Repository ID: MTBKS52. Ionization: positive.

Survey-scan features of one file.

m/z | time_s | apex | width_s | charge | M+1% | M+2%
618.545 | 964 | 7.8e1 | 8 | - | - | -
620.554 | 965 | 9.3e1 | 3 | - | - | -
648.588 | 965 | 7.4e1 | 13 | - | - | -
608.559 | 966 | 9.0e1 | 23 | - | - | -
606.549 | 967 | 9.4e1 | 28 | 1 | 63 | -
564.497 | 969 | 7.7e1 | 4 | - | - | -
618.539 | 969 | 7.4e1 | 2 | - | - | -
590.515 | 969 | 8.6e1 | 14 | - | - | -
622.572 | 970 | 8.4e1 | 6 | - | - | -
336.302 | 971 | 1.2e3 | 4 | - | - | -
337.311 | 971 | 4.1e2 | 3 | - | - | -
319.284 | 971 | 3.5e2 | 3 | 1 | 20 | -
290.197 | 971 | 1.1e2 | 4 | - | - | -
566.520 | 971 | 1.0e2 | 42 | - | - | -
338.321 | 971 | 8.2e1 | 5 | - | - | -
594.548 | 971 | 9.8e1 | 52 | - | - | -
568.540 | 972 | 7.8e1 | 10 | - | - | -
580.533 | 973 | 1.0e2 | 39 | - | - | -
620.563 | 975 | 8.6e1 | 14 | - | - | -
633.101 | 976 | 9.7e1 | 3 | - | - | -
552.501 | 976 | 7.6e1 | 6 | - | - | -
564.506 | 976 | 8.0e1 | 26 | - | - | -
634.569 | 976 | 7.9e1 | 33 | - | - | -
568.530 | 977 | 7.7e1 | 4 | - | - | -
336.310 | 978 | 1.3e2 | 6 | - | - | -
608.565 | 979 | 7.7e1 | 6 | - | - | -
552.509 | 979 | 7.7e1 | 5 | - | - | -
582.549 | 981 | 7.5e1 | 10 | - | - | -
620.559 | 982 | 8.5e1 | 19 | - | - | -
606.545 | 983 | 1.1e2 | 13 | - | - | -
144.984 | 983 | 8.4e1 | 25 | - | - | -
101.075 | 983 | 1.6e2 | 64 | - | - | -
590.516 | 984 | 7.6e1 | 21 | - | - | -
610.139 | 987 | 1.3e2 | 11 | - | - | -
604.528 | 988 | 8.2e1 | 26 | - | - | -
564.504 | 989 | 8.2e1 | 15 | 1 | 55 | -
622.570 | 989 | 7.9e1 | 4 | - | - | -
608.557 | 991 | 9.1e1 | 7 | - | - | -
324.311 | 991 | 1.8e2 | 4 | 1 | 29 | -
592.535 | 992 | 8.6e1 | 9 | - | - | -
606.541 | 992 | 8.7e1 | 24 | 1 | 62 | -
622.567 | 994 | 8.1e1 | 3 | - | - | -
608.564 | 995 | 8.0e1 | 3 | - | - | -
578.521 | 995 | 7.9e1 | 16 | - | - | -
582.543 | 996 | 7.7e1 | 9 | - | - | -
580.538 | 996 | 8.0e1 | 3 | - | - | -
606.552 | 998 | 8.8e1 | 9 | - | - | -
803.471 | 999 | 3.1e2 | 2 | 1 | 46 | 18
391.260 | 1000 | 4.9e2 | 4 | 1 | 32 | -
413.238 | 1000 | 1.1e3 | 4 | 1 | 37 | 8
149.023 | 1000 | 1.5e2 | 4 | 1 | 10 | -
393.272 | 1001 | 3.2e2 | 4 | 1 | 25 | -
566.516 | 1002 | 7.7e1 | 4 | 1 | 50 | -
592.531 | 1002 | 8.2e1 | 9 | - | - | -
618.542 | 1005 | 7.7e1 | 22 | - | - | -
620.553 | 1005 | 8.1e1 | 9 | - | - | -
594.546 | 1006 | 9.0e1 | 17 | - | - | -
608.564 | 1006 | 8.4e1 | 10 | - | - | -
646.570 | 1007 | 7.7e1 | 13 | - | - | -
592.534 | 1008 | 8.4e1 | 15 | - | - | -
413.241 | 1008 | 2.0e2 | 11 | - | - | -
536.126 | 1008 | 1.1e2 | 6 | - | - | -
620.564 | 1008 | 8.0e1 | 8 | - | - | -
632.558 | 1011 | 8.7e1 | 30 | 1 | 64 | -
618.550 | 1011 | 7.8e1 | 3 | - | - | -
604.532 | 1012 | 8.4e1 | 22 | - | - | -
580.531 | 1012 | 9.0e1 | 18 | - | - | -
596.558 | 1012 | 7.4e1 | 11 | - | - | -
648.586 | 1013 | 7.6e1 | 21 | - | - | -
622.572 | 1014 | 7.8e1 | 16 | - | - | -
632.563 | 1014 | 8.0e1 | 4 | - | - | -
604.524 | 1015 | 7.4e1 | 3 | - | - | -
608.560 | 1017 | 1.1e2 | 2 | - | - | -
251.174 | 1019 | 1.0e2 | 5 | - | - | -
321.297 | 1019 | 7.8e2 | 4 | 1 | 29 | 4
303.292 | 1019 | 9.4e1 | 4 | - | - | -
675.618 | 1020 | 4.2e3 | 3 | 1 | 48 | 14
338.858 | 1020 | 1.8e3 | 4 | 1 | 36 | -
340.010 | 1020 | 9.5e2 | 3 | - | - | -
338.756 | 1020 | 7.9e2 | 3 | - | - | -
340.762 | 1020 | 6.3e2 | 3 | - | - | -
406.301 | 1020 | 5.4e2 | 3 | 1 | 29 | 12
339.634 | 1020 | 5.0e2 | 3 | 1 | 20 | -
340.150 | 1020 | 3.3e2 | 2 | - | - | -
341.280 | 1020 | 3.2e2 | 3 | - | - | -
341.138 | 1020 | 2.7e2 | 3 | - | - | -
339.778 | 1020 | 2.1e2 | 5 | - | - | -
339.495 | 1020 | 2.1e2 | 3 | - | - | -
697.597 | 1020 | 1.9e2 | 4 | 1 | 52 | -
360.307 | 1020 | 1.9e2 | 4 | 1 | 23 | -
340.517 | 1020 | 1.6e2 | 4 | - | - | -
341.654 | 1020 | 1.0e2 | 4 | - | - | -
303.288 | 1020 | 1.0e2 | 4 | - | - | -
266.163 | 1020 | 2.9e2 | 4 | - | - | -
228.187 | 1020 | 2.5e2 | 7 | - | - | -
374.284 | 1020 | 9.9e1 | 4 | 1 | 32 | -
226.178 | 1020 | 7.6e1 | 5 | - | - | -
250.167 | 1021 | 5.1e2 | 5 | - | - | -
312.310 | 1021 | 4.5e2 | 4 | 1 | 24 | -
650.603 | 1021 | 9.2e1 | 4 | - | - | -
636.581 | 1022 | 1.0e2 | 14 | - | - | -
592.525 | 1023 | 1.1e2 | 5 | - | - | -
622.569 | 1023 | 9.6e1 | 6 | - | - | -
594.545 | 1024 | 1.2e2 | 13 | - | - | -
576.499 | 1024 | 8.0e1 | 14 | - | - | -
442.280 | 1024 | 9.1e1 | 5 | - | - | -
664.620 | 1024 | 8.3e1 | 9 | - | - | -
568.535 | 1024 | 7.4e1 | 4 | 1 | 46 | -
620.563 | 1025 | 1.1e2 | 4 | - | - | -
441.268 | 1025 | 2.9e2 | 16 | - | - | -
608.556 | 1025 | 1.1e2 | 9 | - | - | -
663.399 | 1026 | 2.0e2 | 3 | 1 | 53 | -
419.291 | 1026 | 1.8e2 | 6 | - | - | -
742.432 | 1026 | 1.2e2 | 5 | 1 | 55 | -
694.445 | 1026 | 9.4e1 | 7 | 1 | 55 | -
650.593 | 1026 | 9.2e1 | 5 | - | - | -
624.572 | 1026 | 8.9e1 | 7 | - | - | -
750.457 | 1026 | 9.2e2 | 6 | 1 | 49 | 15
685.378 | 1026 | 4.9e2 | 6 | 1 | 53 | 14
764.470 | 1026 | 4.2e2 | 6 | 1 | 57 | 15
763.452 | 1026 | 2.1e2 | 5 | - | - | -
747.455 | 1026 | 8.6e1 | 5 | - | - | -
694.434 | 1026 | 8.4e1 | 6 | 1 | 63 | -
674.590 | 1026 | 7.7e1 | 6 | - | - | -
708.454 | 1027 | 2.0e2 | 5 | 1 | 63 | -
582.547 | 1027 | 9.6e1 | 8 | - | - | -
566.521 | 1027 | 9.4e1 | 16 | - | - | -
568.529 | 1027 | 8.4e1 | 10 | - | - | -
621.558 | 1027 | 8.2e1 | 20 | - | - | -
442.274 | 1028 | 8.8e1 | 11 | - | - | -
621.383 | 1028 | 7.6e1 | 3 | - | - | -
608.564 | 1028 | 1.0e2 | 3 | - | - | -
604.532 | 1028 | 9.1e1 | 11 | - | - | -
652.603 | 1028 | 7.8e1 | 5 | - | - | -
226.945 | 1029 | 1.0e2 | 8 | - | - | -
576.493 | 1029 | 8.8e1 | 4 | - | - | -
538.489 | 1029 | 7.8e1 | 21 | - | - | -
419.287 | 1030 | 1.6e2 | 4 | - | - | -
636.587 | 1031 | 1.1e2 | 13 | 1 | 57 | -
648.589 | 1031 | 1.1e2 | 15 | - | - | -
662.592 | 1031 | 1.0e2 | 8 | - | - | -
630.543 | 1031 | 7.9e1 | 11 | - | - | -
596.559 | 1032 | 9.9e1 | 18 | 1 | 53 | -
678.602 | 1032 | 7.9e1 | 3 | - | - | -
550.485 | 1032 | 7.8e1 | 10 | - | - | -
608.555 | 1033 | 1.2e2 | 14 | - | - | -
618.545 | 1033 | 1.1e2 | 15 | - | - | -
664.606 | 1033 | 9.7e1 | 9 | - | - | -
610.577 | 1033 | 9.5e1 | 13 | - | - | -
610.567 | 1033 | 1.0e2 | 13 | - | - | -
562.486 | 1033 | 8.0e1 | 9 | - | - | -
616.521 | 1033 | 8.0e1 | 7 | - | - | -
686.583 | 1033 | 7.6e1 | 6 | - | - | -
646.569 | 1034 | 1.0e2 | 48 | - | - | -
622.398 | 1034 | 1.0e2 | 6 | - | - | -
674.595 | 1034 | 9.5e1 | 9 | - | - | -
592.532 | 1034 | 1.2e2 | 34 | 1 | 60 | -
602.512 | 1034 | 7.6e1 | 9 | - | - | -
552.508 | 1035 | 8.8e1 | 23 | - | - | -
676.611 | 1035 | 7.9e1 | 4 | 1 | 56 | -
338.325 | 1036 | 1.1e2 | 10 | - | - | -
580.530 | 1036 | 1.1e2 | 34 | - | - | -
632.550 | 1036 | 1.0e2 | 7 | 1 | 65 | -
576.509 | 1036 | 8.7e1 | 4 | - | - | -
554.516 | 1037 | 7.5e1 | 8 | - | - | -
421.308 | 1037 | 7.5e1 | 5 | - | - | -
607.543 | 1037 | 8.0e1 | 21 | - | - | -
644.555 | 1038 | 7.6e1 | 6 | - | - | -
620.557 | 1038 | 1.3e2 | 50 | - | - | -
632.558 | 1038 | 1.0e2 | 27 | - | - | -
621.386 | 1039 | 3.8e2 | 15 | 1 | 46 | -
594.541 | 1039 | 1.2e2 | 32 | - | - | -
564.500 | 1039 | 9.4e1 | 18 | - | - | -
660.575 | 1039 | 9.3e1 | 17 | - | - | -
594.550 | 1040 | 1.1e2 | 9 | - | - | -
582.545 | 1040 | 1.0e2 | 20 | - | - | -
634.569 | 1040 | 1.2e2 | 37 | - | - | -
648.581 | 1041 | 1.1e2 | 11 | - | - | -
650.595 | 1041 | 1.1e2 | 25 | - | - | -
568.537 | 1041 | 7.7e1 | 7 | - | - | -
636.594 | 1041 | 1.0e2 | 5 | - | - | -
604.526 | 1041 | 9.5e1 | 30 | - | - | -
646.561 | 1041 | 8.8e1 | 5 | - | - | -
690.609 | 1041 | 7.7e1 | 12 | - | - | -
550.490 | 1041 | 7.6e1 | 9 | - | - | -
552.500 | 1042 | 9.8e1 | 5 | - | - | -
622.573 | 1042 | 1.1e2 | 17 | - | - | -
265.951 | 1042 | 9.6e1 | 3 | - | - | -
554.516 | 1043 | 8.1e1 | 4 | - | - | -
538.492 | 1043 | 7.6e1 | 4 | 1 | 53 | -
578.517 | 1043 | 1.2e2 | 16 | - | - | -
636.578 | 1043 | 1.0e2 | 3 | - | - | -
652.603 | 1044 | 7.9e1 | 9 | - | - | -
622.386 | 1045 | 1.3e2 | 8 | - | - | -
678.615 | 1045 | 8.1e1 | 9 | - | - | -
590.511 | 1045 | 9.2e1 | 27 | - | - | -
821.466 | 1046 | 1.9e2 | 16 | 1 | 56 | -
606.553 | 1046 | 1.1e2 | 3 | - | - | -
576.500 | 1046 | 8.7e1 | 14 | - | - | -
633.556 | 1046 | 8.1e1 | 5 | - | - | -
595.537 | 1046 | 7.7e1 | 8 | - | - | -
265.952 | 1047 | 9.0e1 | 10 | - | - | -
664.616 | 1047 | 9.0e1 | 5 | - | - | -
618.547 | 1047 | 9.2e1 | 7 | - | - | -
644.549 | 1047 | 8.8e1 | 14 | - | - | -
568.537 | 1047 | 8.0e1 | 6 | - | - | -
550.484 | 1047 | 7.9e1 | 5 | - | - | -
610.566 | 1048 | 1.0e2 | 26 | - | - | -
604.533 | 1048 | 9.8e1 | 10 | - | - | -
616.525 | 1048 | 8.3e1 | 14 | - | - | -
652.594 | 1049 | 7.7e1 | 5 | - | - | -
606.545 | 1049 | 1.2e2 | 8 | - | - | -
618.539 | 1049 | 1.0e2 | 27 | - | - | -
676.616 | 1049 | 8.5e1 | 4 | - | - | -
608.561 | 1050 | 1.2e2 | 19 | - | - | -
624.585 | 1050 | 9.7e1 | 4 | - | - | -
676.607 | 1050 | 8.8e1 | 5 | - | - | -
566.518 | 1050 | 9.9e1 | 15 | - | - | -
662.597 | 1050 | 9.5e1 | 9 | 1 | 63 | -
633.551 | 1050 | 8.4e1 | 6 | - | - | -
636.585 | 1052 | 1.2e2 | 3 | - | - | -
578.524 | 1052 | 9.4e1 | 7 | - | - | -
635.572 | 1052 | 7.5e1 | 17 | - | - | -
622.566 | 1052 | 1.1e2 | 14 | - | - | -
660.586 | 1052 | 9.1e1 | 3 | - | - | -
674.598 | 1052 | 7.9e1 | 6 | - | - | -
562.483 | 1052 | 7.7e1 | 16 | - | - | -
632.553 | 1053 | 1.0e2 | 14 | - | - | -
624.575 | 1053 | 9.0e1 | 8 | - | - | -
678.618 | 1053 | 8.1e1 | 14 | - | - | -
616.519 | 1053 | 8.1e1 | 4 | - | - | -
226.947 | 1054 | 1.2e2 | 22 | - | - | -
630.533 | 1054 | 9.2e1 | 8 | - | - | -
648.581 | 1054 | 1.1e2 | 11 | - | - | -
644.559 | 1054 | 7.6e1 | 7 | - | - | -
636.594 | 1055 | 8.5e1 | 4 | - | - | -
607.534 | 1055 | 7.6e1 | 4 | - | - | -
146.982 | 1056 | 1.5e2 | 5 | - | - | -
103.961 | 1057 | 1.0e2 | 5 | - | - | -
821.475 | 1058 | 7.5e1 | 4 | - | - | -
430.883 | 1060 | 2.4e2 | 4 | - | - | -
648.573 | 1060 | 8.4e1 | 4 | - | - | -
158.964 | 1060 | 1.7e2 | 13 | - | - | -
265.956 | 1060 | 1.1e2 | 5 | - | - | -
802.714 | 1060 | 7.9e1 | 8 | - | - | -
770.782 | 1061 | 1.9e2 | 9 | - | - | -
702.807 | 1061 | 1.7e2 | 11 | - | - | -
676.595 | 1061 | 7.7e1 | 10 | - | - | -
362.909 | 1061 | 1.6e2 | 8 | - | - | -
838.763 | 1061 | 1.5e2 | 11 | - | - | -
678.597 | 1061 | 7.6e1 | 3 | - | - | -
226.945 | 1062 | 3.6e2 | 12 | - | - | -
430.887 | 1062 | 2.7e2 | 7 | - | - | -
566.845 | 1062 | 1.8e2 | 8 | - | - | -
498.866 | 1062 | 1.5e2 | 11 | - | - | -
906.743 | 1062 | 1.2e2 | 10 | - | - | -
974.726 | 1062 | 1.2e2 | 9 | - | - | -
469.889 | 1062 | 8.0e1 | 6 | - | - | -
634.826 | 1062 | 1.6e2 | 11 | - | - | -
608.554 | 1062 | 9.7e1 | 14 | - | - | -
734.720 | 1062 | 7.8e1 | 9 | - | - | -
676.607 | 1063 | 7.8e1 | 4 | - | - | -
566.524 | 1063 | 7.7e1 | 6 | - | - | -
634.568 | 1064 | 9.7e1 | 9 | - | - | -
592.533 | 1064 | 9.6e1 | 3 | - | - | -
580.531 | 1064 | 9.5e1 | 6 | - | - | -
650.589 | 1064 | 9.1e1 | 10 | - | - | -
652.607 | 1064 | 7.5e1 | 3 | - | - | -
265.952 | 1065 | 1.2e2 | 6 | - | - | -
590.513 | 1065 | 8.3e1 | 6 | - | - | -
678.611 | 1065 | 8.3e1 | 4 | - | - | -
596.563 | 1065 | 7.8e1 | 8 | - | - | -
636.581 | 1065 | 1.1e2 | 14 | - | - | -
648.584 | 1065 | 9.3e1 | 8 | - | - | -
660.581 | 1065 | 9.1e1 | 2 | - | - | -
594.548 | 1065 | 9.0e1 | 6 | - | - | -
608.561 | 1065 | 8.9e1 | 6 | - | - | -
662.588 | 1065 | 8.2e1 | 12 | - | - | -
624.585 | 1066 | 9.4e1 | 7 | - | - | -
664.604 | 1066 | 9.1e1 | 6 | - | - | -
604.526 | 1066 | 9.1e1 | 15 | - | - | -
566.515 | 1066 | 7.5e1 | 5 | - | - | -
622.574 | 1067 | 1.2e2 | 5 | - | - | -
638.592 | 1067 | 8.0e1 | 6 | - | - | -
704.627 | 1067 | 7.8e1 | 4 | - | - | -
644.550 | 1067 | 7.5e1 | 7 | - | - | -
632.558 | 1067 | 8.7e1 | 5 | - | - | -
490.781 | 1069 | 6.1e2 | 2 | - | - | -
149.954 | 1069 | 2.5e2 | 2 | - | - | -
102.036 | 1069 | 1.1e2 | 2 | - | - | -
112.520 | 1069 | 8.6e1 | 2 | - | - | -
299.876 | 1070 | 1.4e2 | 3 | - | - | -
115.969 | 1070 | 1.3e2 | 3 | - | - | -
243.877 | 1070 | 2.4e2 | 5 | - | - | -
182.961 | 1070 | 2.3e2 | 3 | - | - | -
223.982 | 1070 | 1.4e2 | 3 | - | - | -
284.896 | 1070 | 1.1e2 | 3 | - | - | -
241.874 | 1073 | 5.1e2 | 6 | 1 | 26 | -
341.792 | 1073 | 7.8e1 | 5 | - | - | -
258.877 | 1073 | 1.8e2 | 23 | - | - | -
254.903 | 1073 | 9.7e1 | 4 | - | - | -
353.814 | 1073 | 8.1e1 | 4 | - | - | -
213.885 | 1074 | 1.0e2 | 6 | - | - | -
110.021 | 1076 | 1.9e2 | 16 | - | - | -
158.959 | 1076 | 4.4e2 | 19 | - | - | -
128.954 | 1076 | 1.9e2 | 17 | - | - | -
182.980 | 1076 | 1.9e2 | 14 | - | - | -
130.968 | 1077 | 2.9e2 | 19 | - | - | -
154.990 | 1078 | 1.6e2 | 13 | - | - | -
234.940 | 1081 | 8.6e1 | 14 | - | - | -
113.964 | 1082 | 5.8e2 | 30 | - | - | -
111.978 | 1082 | 8.7e1 | 4 | - | - | -
186.957 | 1083 | 9.9e1 | 4 | - | - | -
186.954 | 1086 | 8.2e1 | 6 | - | - | -
141.957 | 1088 | 6.2e2 | 50 | 1 | 13 | -
111.976 | 1088 | 7.5e1 | 9 | - | - | -
246.856 | 1090 | 1.3e2 | 16 | - | - | -
182.979 | 1093 | 8.3e1 | 8 | - | - | -
258.879 | 1096 | 1.1e2 | 13 | - | - | -
